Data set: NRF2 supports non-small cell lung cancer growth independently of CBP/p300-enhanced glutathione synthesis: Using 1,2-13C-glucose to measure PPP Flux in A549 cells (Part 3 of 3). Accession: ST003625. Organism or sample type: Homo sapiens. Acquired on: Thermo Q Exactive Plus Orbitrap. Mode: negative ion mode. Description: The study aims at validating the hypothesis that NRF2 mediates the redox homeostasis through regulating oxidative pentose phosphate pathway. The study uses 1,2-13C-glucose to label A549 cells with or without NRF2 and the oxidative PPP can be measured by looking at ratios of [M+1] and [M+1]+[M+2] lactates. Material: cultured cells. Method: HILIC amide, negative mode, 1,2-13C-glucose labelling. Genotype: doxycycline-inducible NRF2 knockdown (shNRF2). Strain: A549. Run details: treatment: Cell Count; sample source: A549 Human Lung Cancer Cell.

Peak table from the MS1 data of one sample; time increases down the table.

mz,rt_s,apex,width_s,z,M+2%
274.132,133,7.8e5,8,-,-
135.894,135,1.9e6,5,-,-
213.017,136,4.3e5,7,-,-
242.961,136,4.8e5,24,-,-
279.039,136,4.7e5,7,-,-
252.069,136,4.4e5,6,-,-
137.891,137,6.9e5,37,-,-
258.135,137,1.0e6,2,-,-
95.951,137,7.1e5,21,-,-
247.031,137,5.4e5,10,-,-
266.998,137,3.7e5,12,-,-
135.894,137,2.1e6,4,-,-
61.987,137,1.6e6,39,-,-
250.072,137,1.1e6,7,1,-
207.029,138,2.9e6,2,1,-
325.213,138,1.4e6,3,1,-
245.034,138,1.3e6,9,-,-
303.013,138,1.3e6,49,-,-
439.212,138,1.1e6,3,1,-
135.970,138,1.0e6,72,-,-
163.039,138,1.0e6,2,1,-
275.036,138,6.6e5,33,-,-
165.018,138,5.7e5,20,-,-
275.982,138,5.6e5,22,-,-
550.327,138,3.9e5,3,-,-
173.003,138,3.6e5,54,-,-
280.042,138,3.4e5,6,-,-
112.050,138,3.0e6,7,-,-
514.350,138,2.0e6,7,1,7
174.963,138,1.1e6,21,1,-
168.066,138,5.6e5,8,-,-
371.105,138,5.4e5,39,-,-
305.010,138,5.4e5,45,-,-
137.986,139,4.1e5,24,-,-
115.014,139,1.9e6,1,-,-
187.060,139,6.8e5,16,-,-
176.960,139,4.6e5,18,-,-
61.017,139,3.3e6,6,1,-
148.027,139,1.6e6,6,-,-
82.953,139,1.0e6,27,-,-
210.931,139,1.3e6,35,-,-
150.024,139,6.1e5,6,-,-
84.950,139,4.0e5,18,-,-
278.975,140,8.3e5,21,-,-
356.915,140,4.8e5,20,1,-
301.051,140,4.6e5,15,-,-
276.978,140,2.0e6,22,-,-
302.928,140,4.3e5,20,-,-
398.104,140,4.1e5,53,-,-
136.862,141,3.1e6,55,-,-
234.931,141,9.9e5,42,-,-
253.942,141,6.1e5,23,-,-
193.997,141,5.9e5,5,-,-
248.986,141,5.5e5,109,-,-
138.859,141,4.9e5,52,-,-
165.981,141,3.7e5,15,-,-
248.984,141,5.2e5,51,-,-
311.912,141,4.5e5,18,-,-
136.891,141,4.8e6,4,-,-
115.014,141,3.5e6,5,1,-
208.934,141,2.8e6,37,-,-
314.905,141,6.7e5,37,-,-
183.015,141,6.3e5,3,-,-
249.970,141,5.4e5,172,-,-
222.990,141,5.1e5,23,-,-
278.938,141,5.0e5,18,-,-
114.030,141,4.2e5,5,-,-
248.845,141,3.7e5,12,-,-
312.908,142,1.5e6,44,-,-
250.981,142,4.8e5,47,-,-
140.009,142,4.0e5,5,-,-
192.049,142,3.5e5,10,-,-
254.938,142,1.2e6,23,-,-
228.124,143,4.0e5,5,-,-
65.013,143,1.6e6,8,-,-
200.950,143,4.9e5,45,-,-
277.978,143,4.6e5,21,-,-
252.941,143,2.8e6,37,-,-
135.894,143,1.6e6,2,-,-
281.055,143,6.3e5,7,-,-
357.835,144,1.2e6,44,-,-
331.919,144,7.9e5,31,-,-
332.916,144,1.2e6,36,1,-
61.017,145,2.9e6,4,-,-
258.921,145,2.4e6,47,-,-
162.041,145,5.7e5,7,-,-
380.906,145,4.7e5,20,1,-
330.919,146,2.9e6,32,-,-
236.928,146,3.6e5,23,-,-
136.891,146,4.3e6,7,-,-
197.957,146,1.8e6,45,-,-
192.033,146,8.3e5,51,1,-
329.923,146,8.1e5,29,-,-
313.909,146,4.2e5,22,-,-
249.100,146,3.7e5,7,-,-
173.045,147,1.0e6,17,-,-
199.953,147,7.8e5,45,-,-
194.040,147,4.7e5,47,-,-
257.925,147,8.1e5,45,-,-
251.945,148,7.9e5,36,-,-
